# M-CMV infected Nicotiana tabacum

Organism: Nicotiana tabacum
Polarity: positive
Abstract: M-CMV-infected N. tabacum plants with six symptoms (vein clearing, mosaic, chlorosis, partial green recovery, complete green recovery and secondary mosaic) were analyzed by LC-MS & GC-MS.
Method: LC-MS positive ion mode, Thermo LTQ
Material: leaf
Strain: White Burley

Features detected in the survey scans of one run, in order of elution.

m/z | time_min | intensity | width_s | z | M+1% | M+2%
392.5 | 0.53 | 1.6e4 | 4 | - | - | -
265.9 | 0.53 | 1.6e4 | 4 | - | - | -
212.4 | 0.54 | 5.9e4 | 3 | - | - | -
216.9 | 0.54 | 5.3e4 | 4 | - | - | -
139.9 | 0.54 | 4.9e4 | 5 | - | - | -
764.3 | 0.54 | 3.7e4 | 3 | - | - | -
459.0 | 0.54 | 3.6e4 | 5 | - | - | -
644.2 | 0.54 | 3.4e4 | 3 | - | - | -
513.9 | 0.54 | 3.3e4 | 5 | - | - | -
231.0 | 0.54 | 3.1e4 | 4 | - | - | -
403.9 | 0.54 | 3.0e4 | 2 | - | - | -
259.0 | 0.54 | 2.8e4 | 4 | - | - | -
431.8 | 0.54 | 2.8e4 | 4 | - | - | -
885.8 | 0.54 | 2.6e4 | 3 | - | - | -
568.1 | 0.54 | 2.5e4 | 3 | - | - | -
530.1 | 0.54 | 2.3e4 | 5 | - | - | -
429.9 | 0.54 | 2.2e4 | 5 | - | - | -
395.2 | 0.54 | 2.2e4 | 3 | - | - | -
539.1 | 0.54 | 2.2e4 | 2 | - | - | -
596.1 | 0.54 | 2.2e4 | 3 | - | - | -
388.8 | 0.54 | 2.2e4 | 3 | - | - | -
350.6 | 0.54 | 2.1e4 | 4 | - | - | -
551.4 | 0.54 | 2.0e4 | 4 | - | - | -
693.4 | 0.54 | 2.0e4 | 4 | - | - | -
538.2 | 0.54 | 1.9e4 | 2 | - | - | -
962.5 | 0.54 | 1.9e4 | 4 | - | - | -
192.0 | 0.54 | 1.8e4 | 6 | - | - | -
437.6 | 0.54 | 1.7e4 | 3 | - | - | -
658.3 | 0.54 | 1.7e4 | 2 | - | - | -
593.0 | 0.54 | 1.7e4 | 3 | - | - | -
627.1 | 0.54 | 1.7e4 | 4 | - | - | -
737.6 | 0.54 | 1.7e4 | 3 | - | - | -
882.1 | 0.54 | 1.7e4 | 3 | - | - | -
120.1 | 0.55 | 7.9e4 | 5 | - | - | -
142.9 | 0.55 | 5.0e4 | 5 | - | - | -
474.4 | 0.55 | 5.0e4 | 3 | 1 | 39 | -
402.7 | 0.55 | 4.6e4 | 4 | - | - | -
260.8 | 0.55 | 4.5e4 | 4 | - | - | -
418.0 | 0.55 | 4.4e4 | 3 | - | - | -
264.9 | 0.55 | 4.1e4 | 5 | - | - | -
445.9 | 0.55 | 4.1e4 | 4 | - | - | -
364.0 | 0.55 | 3.6e4 | 2 | - | - | -
488.1 | 0.55 | 3.6e4 | 3 | - | - | -
432.6 | 0.55 | 2.5e4 | 4 | - | - | -
532.3 | 0.55 | 2.4e4 | 4 | - | - | -
774.0 | 0.55 | 2.3e4 | 4 | - | - | -
395.9 | 0.55 | 2.3e4 | 3 | - | - | -
594.0 | 0.55 | 2.1e4 | 2 | - | - | -
476.2 | 0.55 | 2.1e4 | 2 | - | - | -
815.7 | 0.55 | 1.9e4 | 3 | - | - | -
660.2 | 0.55 | 1.9e4 | 3 | - | - | -
422.8 | 0.55 | 1.8e4 | 3 | - | - | -
649.9 | 0.55 | 1.8e4 | 5 | - | - | -
331.6 | 0.55 | 1.8e4 | 2 | - | - | -
736.8 | 0.55 | 1.7e4 | 6 | - | - | -
503.2 | 0.55 | 1.7e4 | 3 | - | - | -
711.6 | 0.55 | 1.7e4 | 5 | - | - | -
504.3 | 0.55 | 1.7e4 | 3 | - | - | -
257.2 | 0.55 | 1.6e4 | 4 | - | - | -
449.2 | 0.55 | 1.6e4 | 4 | - | - | -
781.9 | 0.55 | 1.6e4 | 3 | - | - | -
514.9 | 0.55 | 5.3e4 | 3 | - | - | -
400.7 | 0.55 | 4.9e4 | 5 | - | - | -
140.9 | 0.55 | 4.3e4 | 5 | - | - | -
559.9 | 0.55 | 4.1e4 | 3 | - | - | -
347.0 | 0.55 | 4.0e4 | 5 | - | - | -
556.8 | 0.55 | 3.4e4 | 3 | - | - | -
430.4 | 0.55 | 3.3e4 | 6 | - | - | -
305.0 | 0.55 | 3.3e4 | 6 | - | - | -
160.1 | 0.55 | 3.3e4 | 5 | - | - | -
516.8 | 0.55 | 3.2e4 | 4 | - | - | -
349.7 | 0.55 | 3.1e4 | 5 | - | - | -
730.3 | 0.55 | 3.0e4 | 3 | - | - | -
414.8 | 0.55 | 3.0e4 | 4 | - | - | -
161.0 | 0.55 | 2.9e4 | 5 | - | - | -
531.0 | 0.55 | 2.9e4 | 4 | - | - | -
509.5 | 0.55 | 2.7e4 | 3 | - | - | -
246.3 | 0.55 | 2.6e4 | 5 | - | - | -
668.6 | 0.55 | 2.6e4 | 3 | - | - | -
424.7 | 0.55 | 2.6e4 | 3 | - | - | -
499.0 | 0.55 | 2.5e4 | 2 | 1 | 53 | -
795.0 | 0.55 | 2.5e4 | 3 | - | - | -
526.1 | 0.55 | 2.5e4 | 5 | - | - | -
623.4 | 0.55 | 2.4e4 | 3 | - | - | -
754.9 | 0.55 | 2.4e4 | 4 | - | - | -
489.1 | 0.55 | 2.3e4 | 2 | - | - | -
189.9 | 0.55 | 2.3e4 | 5 | - | - | -
684.9 | 0.55 | 2.2e4 | 2 | - | - | -
566.1 | 0.55 | 2.2e4 | 5 | - | - | -
656.9 | 0.55 | 2.1e4 | 5 | - | - | -
758.7 | 0.55 | 2.1e4 | 3 | - | - | -
738.8 | 0.55 | 2.1e4 | 3 | - | - | -
448.3 | 0.55 | 2.1e4 | 2 | - | - | -
659.7 | 0.55 | 2.0e4 | 3 | - | - | -
533.4 | 0.55 | 2.0e4 | 4 | - | - | -
446.3 | 0.55 | 1.9e4 | 5 | - | - | -
638.5 | 0.55 | 1.9e4 | 4 | - | - | -
677.4 | 0.55 | 1.8e4 | 3 | - | - | -
714.9 | 0.55 | 1.8e4 | 6 | - | - | -
676.0 | 0.55 | 1.8e4 | 4 | - | - | -
550.5 | 0.55 | 1.7e4 | 4 | - | - | -
192.9 | 0.56 | 7.9e4 | 4 | - | - | -
349.0 | 0.56 | 5.8e4 | 3 | - | - | -
134.0 | 0.56 | 5.7e4 | 4 | - | - | -
262.1 | 0.56 | 5.6e4 | 3 | - | - | -
416.6 | 0.56 | 5.5e4 | 4 | - | - | -
117.1 | 0.56 | 5.0e4 | 6 | - | - | -
444.0 | 0.56 | 4.5e4 | 3 | - | - | -
176.9 | 0.56 | 4.5e4 | 5 | - | - | -
540.8 | 0.56 | 4.4e4 | 2 | - | - | -
415.8 | 0.56 | 4.2e4 | 5 | - | - | -
442.9 | 0.56 | 3.9e4 | 3 | - | - | -
402.0 | 0.56 | 3.9e4 | 4 | - | - | -
513.0 | 0.56 | 3.8e4 | 3 | - | - | -
417.5 | 0.56 | 3.7e4 | 2 | - | - | -
264.0 | 0.56 | 3.7e4 | 4 | - | - | -
473.0 | 0.56 | 3.5e4 | 3 | 1 | 47 | -
347.9 | 0.56 | 3.4e4 | 2 | - | - | -
430.9 | 0.56 | 3.3e4 | 4 | - | - | -
523.5 | 0.56 | 3.2e4 | 3 | - | - | -
281.1 | 0.56 | 3.1e4 | 2 | - | - | -
601.7 | 0.56 | 3.1e4 | 3 | - | - | -
206.0 | 0.56 | 3.1e4 | 5 | - | - | -
306.7 | 0.56 | 3.0e4 | 5 | - | - | -
360.2 | 0.56 | 2.8e4 | 3 | - | - | -
543.7 | 0.56 | 2.8e4 | 2 | - | - | -
573.0 | 0.56 | 2.5e4 | 3 | - | - | -
810.1 | 0.56 | 2.5e4 | 3 | - | - | -
522.4 | 0.56 | 2.5e4 | 4 | - | - | -
547.0 | 0.56 | 2.4e4 | 3 | - | - | -
374.3 | 0.56 | 2.4e4 | 4 | - | - | -
795.9 | 0.56 | 2.4e4 | 3 | - | - | -
953.6 | 0.56 | 2.4e4 | 3 | - | - | -
730.9 | 0.56 | 2.3e4 | 5 | - | - | -
853.5 | 0.56 | 2.1e4 | 3 | - | - | -
902.6 | 0.56 | 2.1e4 | 4 | - | - | -
427.1 | 0.56 | 2.1e4 | 4 | - | - | -
570.7 | 0.56 | 2.1e4 | 5 | - | - | -
724.8 | 0.56 | 2.1e4 | 6 | - | - | -
524.5 | 0.56 | 2.1e4 | 2 | - | - | -
771.7 | 0.56 | 2.0e4 | 4 | - | - | -
468.4 | 0.56 | 2.0e4 | 4 | - | - | -
647.4 | 0.56 | 1.9e4 | 3 | - | - | -
255.0 | 0.56 | 1.8e4 | 4 | - | - | -
744.5 | 0.56 | 1.8e4 | 7 | - | - | -
709.1 | 0.56 | 1.8e4 | 5 | - | - | -
789.3 | 0.56 | 1.8e4 | 3 | - | - | -
667.3 | 0.56 | 1.7e4 | 3 | - | - | -
466.2 | 0.56 | 1.7e4 | 5 | - | - | -
552.2 | 0.56 | 1.7e4 | 5 | - | - | -
722.8 | 0.56 | 1.7e4 | 3 | - | - | -
640.0 | 0.56 | 1.7e4 | 2 | - | - | -
805.1 | 0.56 | 1.6e4 | 3 | - | - | -
262.8 | 0.57 | 9.0e4 | 5 | - | - | -
250.0 | 0.57 | 7.7e4 | 5 | - | - | -
362.7 | 0.57 | 3.3e4 | 4 | - | - | -
278.0 | 0.57 | 2.8e4 | 5 | - | - | -
561.1 | 0.57 | 2.7e4 | 5 | 1 | 43 | -
212.9 | 0.57 | 2.5e4 | 6 | - | - | -
203.1 | 0.57 | 2.4e4 | 5 | - | - | -
775.0 | 0.57 | 2.3e4 | 4 | - | - | -
439.2 | 0.57 | 2.1e4 | 3 | - | - | -
493.5 | 0.57 | 2.1e4 | 3 | - | - | -
482.6 | 0.57 | 2.0e4 | 5 | - | - | -
673.8 | 0.57 | 1.9e4 | 3 | - | - | -
537.6 | 0.57 | 1.9e4 | 2 | - | - | -
447.0 | 0.57 | 1.9e4 | 5 | - | - | -
574.3 | 0.57 | 1.8e4 | 5 | - | - | -
706.4 | 0.57 | 1.8e4 | 6 | - | - | -
654.3 | 0.57 | 1.8e4 | 9 | - | - | -
724.1 | 0.57 | 1.7e4 | 3 | - | - | -
828.2 | 0.57 | 1.7e4 | 3 | - | - | -
751.4 | 0.57 | 1.7e4 | 6 | - | - | -
469.9 | 0.57 | 1.6e4 | 3 | - | - | -
156.1 | 0.57 | 7.3e4 | 3 | - | - | -
162.3 | 0.57 | 3.9e4 | 4 | - | - | -
252.0 | 0.57 | 3.3e4 | 4 | - | - | -
188.0 | 0.57 | 3.1e4 | 5 | - | - | -
445.1 | 0.57 | 3.1e4 | 3 | - | - | -
429.3 | 0.57 | 2.7e4 | 3 | - | - | -
745.2 | 0.57 | 2.6e4 | 5 | - | - | -
631.4 | 0.57 | 2.6e4 | 4 | - | - | -
531.9 | 0.57 | 2.4e4 | 2 | - | - | -
670.7 | 0.57 | 2.4e4 | 3 | - | - | -
630.1 | 0.57 | 2.3e4 | 5 | - | - | -
629.1 | 0.57 | 2.1e4 | 5 | - | - | -
494.5 | 0.57 | 2.0e4 | 5 | - | - | -
761.0 | 0.57 | 2.0e4 | 4 | - | - | -
652.8 | 0.57 | 2.0e4 | 5 | - | - | -
763.9 | 0.57 | 1.9e4 | 5 | - | - | -
915.9 | 0.57 | 1.9e4 | 2 | - | - | -
800.0 | 0.57 | 1.8e4 | 2 | - | - | -
665.8 | 0.57 | 1.8e4 | 2 | - | - | -
484.9 | 0.57 | 1.7e4 | 4 | - | - | -
557.0 | 0.58 | 2.7e4 | 3 | - | - | -
518.0 | 0.58 | 2.1e4 | 4 | - | - | -
288.1 | 0.58 | 2.0e4 | 5 | - | - | -
567.0 | 0.59 | 2.2e4 | 5 | - | - | -
924.3 | 0.59 | 1.7e4 | 3 | - | - | -
186.9 | 0.59 | 4.7e4 | 3 | - | - | -
